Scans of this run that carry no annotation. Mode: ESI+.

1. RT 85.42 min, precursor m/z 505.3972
125.1465; 10
147.1061; 6
183.1445; 11
195.1003; 15
215.1459; 8
247.3000; 6
254.0524; 11
260.2115; 6
281.9463; 19
303.3140; 8
313.1243; 8
314.2110; 15
317.2036; 6
321.3328; 14
330.2046; 8
341.2891; 16
350.2712; 12
355.3864; 6
369.1490; 16
372.7052; 5
399.9568; 10
420.3739; 6
431.3899; 21
445.4125; 19
446.2273; 26
447.3620; 10
449.2397; 17
459.4453; 9
460.9510; 6
464.2162; 17
465.1915; 14
469.4095; 7
478.5862; 11
487.4634; 100
488.5478; 29
497.3879; 20

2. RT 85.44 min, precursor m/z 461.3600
141.1331; 70
149.1531; 10
155.1757; 59
167.1351; 3
289.1339; 100
301.9406; 4
303.2000; 73
307.1847; 37
321.2134; 32

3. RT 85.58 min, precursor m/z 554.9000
270.2567; 2
298.3142; 2
409.1932; 2
428.1756; 4
469.5112; 8
470.4149; 12
495.4906; 4
496.2891; 5
497.1939; 3
536.5394; 12
537.8276; 100
538.8176; 2

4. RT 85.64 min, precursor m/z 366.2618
91.9511; 30
111.0813; 34
170.8703; 44
188.0368; 33
197.0590; 100
197.1317; 35
301.9976; 41
313.7398; 39
366.2640; 34

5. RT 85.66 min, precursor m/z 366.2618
105.1369; 5
122.8647; 8
138.1174; 5
142.1704; 7
158.0435; 3
164.1162; 15
167.0798; 11
178.1024; 9
186.1810; 5
195.1859; 3
227.1138; 6
242.1798; 4
251.1414; 9
254.2857; 5
265.2219; 11
268.2061; 6
273.2649; 5
280.2965; 5
281.3252; 14
293.1971; 8
301.3461; 9
306.3436; 22
307.2268; 22
308.1865; 19
309.1398; 59
312.3037; 8
318.1436; 6
324.2313; 14
340.1264; 27
348.3269; 89
349.4279; 100

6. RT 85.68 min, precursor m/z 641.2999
267.2908; 57
339.9842; 21
524.6806; 2
525.4626; 2
622.8034; 5
624.1453; 100

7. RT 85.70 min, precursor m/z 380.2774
102.1350; 9
137.1526; 4
138.0799; 6
155.1793; 3
159.0155; 3
229.1974; 4
233.1272; 6
241.1523; 4
243.9528; 8
246.9950; 4
252.2415; 3
253.9258; 3
268.2076; 3
279.1342; 3
288.1924; 13
291.2466; 3
294.7627; 16
296.1047; 5
302.8536; 5
308.0897; 4
309.1006; 7
320.2612; 3
321.1604; 26
322.2515; 20
335.2956; 8
337.1847; 20
339.1681; 4
362.4142; 100
363.1958; 35
364.4046; 8

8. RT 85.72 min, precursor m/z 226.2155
58.0045; 11
99.0991; 3
123.1513; 9
137.1242; 3
138.1523; 10
140.1752; 24
142.0541; 17
151.1408; 10
154.0539; 5
164.1468; 22
165.1118; 7
166.1612; 87
167.1417; 36
169.2071; 29
180.1977; 95
184.0257; 8
185.0736; 32
186.1092; 4
191.2262; 5
193.2188; 13
194.2385; 4
207.0747; 5
208.1681; 100
209.2014; 60

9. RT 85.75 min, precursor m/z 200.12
86.1139; 14
100.1160; 5
103.0544; 16
110.1112; 7
112.1541; 7
128.1444; 11
130.0260; 5
158.9973; 12
160.0833; 21
170.9326; 5
182.1935; 100
183.0802; 94

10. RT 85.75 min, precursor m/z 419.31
149.0226; 22
234.1847; 2
234.8116; 3
240.0903; 2
268.9192; 3
283.1726; 2
360.8372; 100
372.0738; 3
412.0718; 3

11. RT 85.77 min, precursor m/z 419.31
85.0835; 35
99.1366; 12
123.1340; 2
137.1170; 5
149.0697; 20
257.2523; 2
261.2309; 28
265.2330; 6
275.1790; 100
279.3246; 7
284.0652; 5
288.6808; 7
289.2935; 23
293.2641; 53
303.1217; 5
307.3127; 6
330.1177; 2
334.3311; 8
344.1581; 6
349.1768; 2
360.0637; 4
361.0230; 13
362.0571; 3
363.1853; 3
373.3352; 3
378.2832; 10
383.1068; 8
385.3363; 3
401.2730; 29
402.2878; 9

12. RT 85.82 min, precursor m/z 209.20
100.1090; 5
139.1076; 6
148.9914; 100
167.0096; 59
182.2060; 11
191.0229; 99

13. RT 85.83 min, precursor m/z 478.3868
102.1273; 9
142.9270; 2
167.9929; 11
213.9968; 2
263.0432; 2
263.9012; 7
304.9032; 26
308.1494; 3
322.9129; 21
360.8374; 33
419.8506; 100
437.8811; 2
452.1627; 3

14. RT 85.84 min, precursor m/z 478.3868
137.0165; 3
168.0679; 15
181.1303; 7
235.2323; 3
236.8329; 6
254.2786; 3
335.1876; 3
338.2936; 3
343.2759; 3
348.3163; 14
353.3888; 3
358.2782; 3
360.9894; 6
375.2848; 3
392.9208; 7
401.4567; 4
404.7053; 3
413.9338; 8
415.7184; 8
418.4785; 13
419.2106; 11
420.4362; 15
421.2592; 9
422.4446; 2
432.2422; 3
433.3984; 5
435.1366; 3
437.1425; 3
438.0238; 3
440.4447; 4
443.2419; 14
444.1764; 7
454.9393; 6
460.2368; 100
461.3737; 62
462.3172; 8

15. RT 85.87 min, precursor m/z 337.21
83.1092; 7
109.1118; 8
111.1071; 5
113.0209; 18
125.1433; 4
162.9404; 19
169.1526; 3
171.1203; 4
197.1659; 8
201.1609; 6
205.1204; 4
210.1772; 8
237.0436; 6
239.1117; 5
240.1493; 6
241.1165; 12
252.1259; 8
263.2732; 27
265.2081; 6
277.0474; 20
278.2512; 3
279.2418; 19
281.3116; 20
290.2200; 7
290.9496; 16
319.3141; 100
320.3413; 17
325.1289; 3

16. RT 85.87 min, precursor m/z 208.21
100.1116; 100

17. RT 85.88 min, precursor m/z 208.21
123.9025; 13
131.0842; 14
139.1745; 10
149.0066; 70
167.0708; 31
168.1699; 25
173.1717; 8
186.1492; 5
191.2065; 100

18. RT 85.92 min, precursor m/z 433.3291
85.0900; 45
99.1079; 19
127.1170; 71
141.0998; 73
149.1076; 22
167.1407; 3
275.0829; 86
289.1010; 100
293.1477; 30
305.9412; 3
307.2064; 24
321.0329; 9
323.0068; 4
375.2588; 4
415.4269; 7
416.3583; 8

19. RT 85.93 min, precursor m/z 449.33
85.1073; 26
141.1310; 100
142.1322; 58
143.1489; 16
150.0599; 4
167.0729; 2
288.3235; 6
289.1773; 25
290.2591; 92
291.1788; 86
307.2526; 10
308.2737; 32
309.2154; 32
314.3350; 2
362.2532; 2
371.2856; 2
391.2319; 2
393.0539; 3
394.2097; 3
431.3145; 13
433.1752; 3
439.8386; 3
440.9187; 2

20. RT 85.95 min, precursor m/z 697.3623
305.2963; 14
312.2119; 2
323.2762; 100
339.8977; 27
397.4122; 4
526.4165; 3
550.6417; 4
552.6708; 7
561.6490; 4
565.3234; 2
566.9337; 4
573.6281; 4
580.6705; 16
599.5272; 7
611.6366; 4
613.4146; 3
633.2320; 3
638.6202; 6
639.4406; 2
662.5873; 2
666.9457; 2
678.6558; 18
679.6810; 46
680.3764; 82

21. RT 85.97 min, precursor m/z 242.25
81.0370; 4
95.0533; 4
125.1160; 2
173.0153; 2
181.0434; 2
182.0949; 54
183.0905; 23
184.1246; 100
185.0070; 9
196.1674; 30
199.0648; 3
200.0227; 13
201.0146; 2
201.8641; 3
224.2156; 26
225.0977; 17

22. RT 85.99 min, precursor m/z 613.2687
177.1699; 3
239.2531; 33
249.2319; 4
264.3339; 3
291.2488; 3
297.1811; 4
340.0392; 23
349.1921; 3
355.2227; 2
356.0995; 7
357.2267; 9
358.0981; 3
374.2861; 2
528.3057; 6
539.3003; 2
553.7012; 4
554.8389; 2
564.5234; 2
570.9965; 4
578.5707; 4
591.4457; 3
593.9756; 4
595.5459; 46
596.3135; 100
604.4734; 7

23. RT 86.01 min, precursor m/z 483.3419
227.1400; 11
283.1956; 11
329.2630; 62
343.1548; 32
344.2792; 8
352.1985; 16
396.3250; 10
398.4638; 11
399.1625; 19
423.1626; 24
425.1112; 17
425.9554; 19
448.3482; 12
465.2181; 100
466.3547; 96
467.0746; 16
474.9829; 20

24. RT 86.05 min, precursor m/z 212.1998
58.0260; 36
88.0847; 6
117.9885; 4
123.1065; 25
126.1391; 22
141.1351; 100
154.1674; 24
155.2011; 29
168.0644; 3
170.1225; 20
176.1597; 3
179.1370; 10
182.1008; 5
183.2314; 8
194.2010; 60
195.1896; 23

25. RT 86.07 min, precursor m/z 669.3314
277.2689; 9
283.3355; 5
295.2783; 100
311.3743; 3
340.0016; 29
423.4116; 2
436.1924; 2
550.8705; 4
552.7386; 11
609.6570; 3
650.2155; 2
651.5481; 28
652.3225; 90

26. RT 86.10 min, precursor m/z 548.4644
222.9086; 7
265.2720; 5
285.2513; 6
298.2122; 5
305.2038; 19
313.1176; 16
326.2787; 4
345.2334; 6
377.9270; 5
380.1514; 10
381.2443; 5
385.1760; 6
388.1237; 4
389.9630; 5
405.3801; 4
406.9704; 4
409.2831; 6
412.9298; 6
437.0237; 10
463.1479; 19
464.3110; 5
471.3032; 6
475.4940; 14
485.3947; 6
487.8957; 10
490.2647; 37
491.5728; 4
495.3004; 7
504.7432; 5
521.7816; 5
530.6122; 38
531.5477; 82
532.5778; 10
540.3262; 18
541.0444; 14
548.4567; 100

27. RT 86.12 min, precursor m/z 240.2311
79.1011; 3
87.0256; 3
99.1131; 4
100.1354; 64
102.1090; 5
113.1333; 4
123.1152; 5
136.1632; 9
141.1143; 20
152.0728; 3
164.1044; 25
166.1669; 18
169.1931; 28
178.1766; 12
180.1054; 36
181.1816; 100
182.0740; 57
194.1760; 71
196.0878; 4
198.8749; 7
205.1537; 2
207.2477; 10
213.1605; 5
222.1858; 75
223.2233; 69

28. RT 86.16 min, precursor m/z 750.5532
250.3164; 8
269.1947; 6
349.2992; 7
361.2457; 23
364.3546; 100
365.3448; 14
387.4305; 68
390.3649; 54
442.2051; 5
471.4619; 22
479.5307; 25
504.4567; 6
512.4193; 5
522.7277; 10
560.5748; 5
565.7487; 9
590.7922; 9
591.5201; 6
608.4789; 6
609.7017; 11
626.6541; 24
627.6118; 8
653.6268; 10
665.2346; 6
666.6124; 7
669.6304; 5
690.5709; 8
691.3846; 8
692.6327; 12
707.7410; 5
708.6537; 10
714.4513; 15
732.6699; 76
733.8111; 11
735.3062; 7
744.1323; 10

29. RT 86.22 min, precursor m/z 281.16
138.8833; 12
145.1722; 13
149.0227; 54
150.0261; 100
151.0280; 79
255.0239; 10

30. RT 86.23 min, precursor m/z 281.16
149.1341; 6
149.9833; 12
151.0941; 12
205.1375; 21
206.0788; 34
207.0642; 100
220.8991; 3
246.2679; 3
263.2621; 10
264.2022; 3

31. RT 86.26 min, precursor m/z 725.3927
223.1024; 4
235.1827; 6
237.2193; 4
251.1884; 4
273.7269; 4
277.2886; 5
333.3569; 36
339.9719; 32
351.2878; 100
364.3700; 30
365.4068; 19
422.2114; 4
452.4605; 4
459.2880; 5
465.1344; 5
466.4799; 6
484.4946; 9
555.6887; 3
586.9297; 3
589.5853; 5
595.2670; 3
608.8280; 47
624.5999; 4
627.5662; 29
643.7664; 3
663.0212; 3
665.6027; 6
666.5995; 54
667.6072; 5
679.6970; 7
682.6681; 5
690.6361; 5
706.7980; 19
707.7717; 50
708.4831; 65
717.3464; 13

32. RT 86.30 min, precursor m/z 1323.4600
267.3065; 54
533.5654; 12
634.8318; 27
727.2412; 39
818.8279; 25
951.6601; 92
1084.3444; 100
1098.7990; 45
1126.5920; 56
1200.3820; 20
1238.3519; 42
1263.2316; 20
1265.5294; 48
1294.1699; 66
1306.7810; 21
1312.1453; 11

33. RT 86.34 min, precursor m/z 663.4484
439.2007; 14
495.2631; 100
551.3258; 72
607.3881; 22
663.4563; 2

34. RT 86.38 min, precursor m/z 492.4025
149.0893; 5
155.1871; 11
164.1024; 7
168.1943; 7
227.1773; 5
249.0916; 11
252.1190; 6
253.1678; 7
264.2343; 20
270.2414; 23
271.3271; 18
291.1739; 7
306.7773; 9
308.3073; 8
320.2856; 11
334.0891; 7
345.3250; 8
380.2237; 11
386.4539; 5
390.2719; 11
400.3549; 9
419.4261; 8
429.3112; 6
431.3698; 12
432.1404; 24
433.4432; 14
434.3149; 28
436.3870; 33
447.3222; 100
450.8061; 15
456.3532; 17
462.1080; 15
474.4079; 94
475.5316; 45
476.3196; 26
483.6832; 21

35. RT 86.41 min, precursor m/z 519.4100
151.0654; 13
152.1684; 12
209.2621; 8
210.2069; 13
227.2003; 8
246.9638; 10
257.2668; 7
272.0037; 14
290.9776; 7
307.2095; 10
320.1033; 13
342.3049; 6
351.1749; 12
378.4456; 14
384.2777; 6
386.1910; 6
397.6820; 6
427.3573; 19
435.0567; 14
439.4457; 11
445.3536; 20
459.3920; 32
461.1999; 44
462.1216; 20
463.5649; 17
475.4523; 10
477.2880; 8
478.3889; 18
484.1523; 30
492.5349; 7
499.9722; 12
501.4805; 37
502.3763; 100
503.4978; 12
514.0131; 19
517.0408; 7

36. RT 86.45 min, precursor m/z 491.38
168.0084; 6
175.1459; 9
255.1396; 6
267.1407; 16
269.3267; 12
270.3353; 8
279.1815; 6
291.1733; 21
292.3451; 7
293.1021; 7
299.2170; 14
319.3752; 7
322.1498; 9
323.2835; 17
330.3796; 12
354.0434; 7
361.0927; 15
377.6934; 19
379.2512; 9
386.4682; 10
388.3605; 12
391.2183; 9
407.1301; 20
417.3517; 12
428.1610; 6
429.4596; 15
431.2176; 38
433.7166; 9
435.4296; 20
445.2223; 29
455.4620; 17
460.1246; 6
473.4346; 100
474.4750; 52
480.1369; 15
482.9124; 48

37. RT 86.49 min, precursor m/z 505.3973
157.0252; 12
181.2000; 6
202.0746; 9
209.0349; 8
229.1666; 6
253.1591; 19
255.3011; 32
283.1562; 12
293.2955; 9
299.1688; 6
313.3177; 11
332.0202; 8
335.9409; 10
346.2530; 6
350.2329; 6
352.2879; 10
359.2274; 11
360.4468; 6
393.3562; 21
398.3806; 13
406.3398; 14
417.1616; 18
420.3144; 29
421.3321; 15
433.1637; 7
444.1281; 15
445.0610; 11
446.1808; 19
447.2198; 31
448.5127; 6
461.2030; 17
478.2693; 7
487.4224; 65
488.9432; 100
489.9069; 8
496.9808; 81

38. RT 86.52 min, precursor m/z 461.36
83.1110; 7
113.1494; 7
149.0706; 8
155.1657; 56
289.0624; 100
303.1705; 85
307.2195; 40
321.1818; 35
377.0628; 2
403.3773; 4
443.3646; 4
444.3363; 4
461.3617; 6

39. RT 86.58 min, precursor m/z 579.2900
239.1930; 2
301.1401; 100
562.6840; 15
571.0040; 4

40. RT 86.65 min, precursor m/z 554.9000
270.3270; 2
297.3334; 4
323.3432; 2
325.2439; 3
371.4138; 2
470.4437; 11
495.4325; 4
497.3966; 5
511.3151; 2
520.5193; 3
536.6405; 18
537.8149; 100
538.5318; 4
546.0864; 3

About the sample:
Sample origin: Homo sapiens
MS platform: LTQ Orbitrap Velos
Material: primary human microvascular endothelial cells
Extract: MPLEx chloroform phase (lipids)
Treatment: icMERS-CoV infection
Method: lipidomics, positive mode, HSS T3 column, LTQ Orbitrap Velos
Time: 0 h
Study: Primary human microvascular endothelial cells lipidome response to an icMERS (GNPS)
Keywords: omics, lipidomics, MERS-CoV
